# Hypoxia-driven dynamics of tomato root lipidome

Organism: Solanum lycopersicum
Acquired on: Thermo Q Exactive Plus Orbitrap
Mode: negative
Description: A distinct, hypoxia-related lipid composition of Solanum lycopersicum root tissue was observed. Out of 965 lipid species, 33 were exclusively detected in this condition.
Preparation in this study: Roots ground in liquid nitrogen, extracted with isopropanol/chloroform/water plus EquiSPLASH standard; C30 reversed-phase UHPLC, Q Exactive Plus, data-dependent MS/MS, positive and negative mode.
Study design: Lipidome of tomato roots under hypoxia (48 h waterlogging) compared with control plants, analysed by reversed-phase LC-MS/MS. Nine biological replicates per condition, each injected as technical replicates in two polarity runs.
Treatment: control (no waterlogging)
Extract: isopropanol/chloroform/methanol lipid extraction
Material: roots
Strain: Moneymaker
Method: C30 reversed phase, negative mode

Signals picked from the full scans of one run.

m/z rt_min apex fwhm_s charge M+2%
128.927 18.41 2.2e5 53 - -
101.923 18.41 1.6e5 95 - -
180.972 18.41 1.3e5 13 - -
146.938 18.41 1.2e5 50 - -
870.623 18.41 1.1e5 8 1 -
113.023 18.43 2.5e5 24 - -
527.404 18.43 2.5e5 16 1 -
160.934 18.43 1.1e5 16 - -
131.914 18.46 2.8e5 66 - -
112.998 18.46 1.1e5 39 - -
116.924 18.46 9.8e4 14 - -
133.922 18.49 6.9e5 26 - -
130.928 18.49 3.2e5 14 - -
112.988 18.49 2.5e5 304 - -
115.924 18.49 1.4e5 125 - -
144.928 18.49 8.3e4 16 - -
725.519 18.52 4.5e5 10 1 9
771.509 18.52 2.8e5 10 1 -
201.113 18.52 1.4e5 1484 - -
842.590 18.52 1.3e5 11 1 -
158.981 18.52 1.3e5 37 - -
911.714 18.52 1.0e5 10 1 -
747.546 18.54 5.4e5 11 1 15
744.555 18.54 1.3e5 13 1 -
158.980 18.54 8.4e4 13 - -
727.488 18.54 7.6e4 18 1 -
112.945 18.57 1.7e5 13 - -
782.570 18.57 9.5e4 10 1 -
113.024 18.60 1.0e5 8 - -
627.456 18.60 1.0e5 13 1 -
803.626 18.60 8.3e4 10 - -
701.472 18.62 1.0e5 14 1 -
844.652 18.76 2.5e5 10 1 15
609.558 18.78 2.9e5 10 1 -
112.945 18.78 1.8e5 13 - -
723.535 18.78 1.2e5 11 1 -
115.880 18.78 1.1e5 10 - -
116.887 18.78 7.7e4 14 - -
112.980 18.84 2.0e5 43 - -
142.928 18.86 5.5e5 156 - -
874.663 18.89 4.0e5 16 1 16
115.924 18.89 1.4e5 127 - -
988.640 18.89 8.7e4 18 1 -
144.928 18.89 7.7e4 22 - -
133.922 18.92 7.4e5 11 - -
114.933 18.92 6.5e5 8 - -
100.925 18.92 4.9e5 47 - -
113.023 18.92 2.8e5 11 - -
115.959 18.92 1.2e5 16 - -
116.968 18.92 7.6e4 18 - -
117.918 18.94 5.7e5 243 - -
201.858 18.94 2.2e5 34 - -
158.969 18.94 1.2e5 8 - -
116.924 18.94 9.3e4 27 - -
782.571 18.97 3.5e5 10 1 13
695.523 18.97 7.6e4 16 - -
130.928 19.00 3.1e5 30 - -
115.941 19.00 9.4e4 241 - -
627.457 19.02 5.2e5 11 1 14
673.462 19.02 1.6e5 10 1 -
787.439 19.02 7.8e4 13 - -
946.691 19.05 2.3e5 10 1 21
115.879 19.05 1.2e5 14 - -
127.039 19.05 1.1e5 95 - -
158.909 19.05 1.1e5 14 - -
910.625 19.08 1.3e5 11 1 -
842.637 19.10 8.1e5 11 1 14
130.928 19.10 2.9e5 21 - -
956.614 19.10 2.1e5 11 1 25
796.587 19.10 1.6e5 10 1 -
656.584 19.10 8.4e4 10 - -
724.572 19.10 7.8e4 10 - -
113.925 19.13 7.7e5 16 - -
939.681 19.13 1.2e5 19 1 25
741.583 19.13 8.2e4 10 1 -
112.946 19.18 1.3e5 10 - -
112.980 19.21 1.9e5 40 - -
668.584 19.26 3.0e5 10 1 14
782.561 19.26 2.4e5 10 1 -
158.969 19.26 1.1e5 16 - -
736.571 19.29 2.6e5 10 1 -
737.530 19.29 1.0e5 11 1 25
118.923 19.32 5.7e5 31 - -
158.982 19.32 1.2e5 26 - -
114.933 19.34 6.0e5 43 - -
190.920 19.34 8.0e4 13 - -
158.892 19.34 7.5e4 16 - -
115.915 19.37 1.3e5 45 - -
133.922 19.42 7.0e5 31 - -
115.878 19.42 1.1e5 32 - -
872.638 19.42 8.3e4 13 1 -
874.663 19.45 2.6e5 14 1 18
158.981 19.45 1.2e5 51 - -
116.924 19.45 9.6e4 35 - -
578.502 19.48 1.0e5 11 - -
127.039 19.50 1.0e5 27 - -
884.639 19.56 3.2e5 11 1 20
798.520 19.56 1.5e5 11 1 -
652.587 19.56 1.3e5 10 - -
655.413 19.61 8.7e4 16 - -
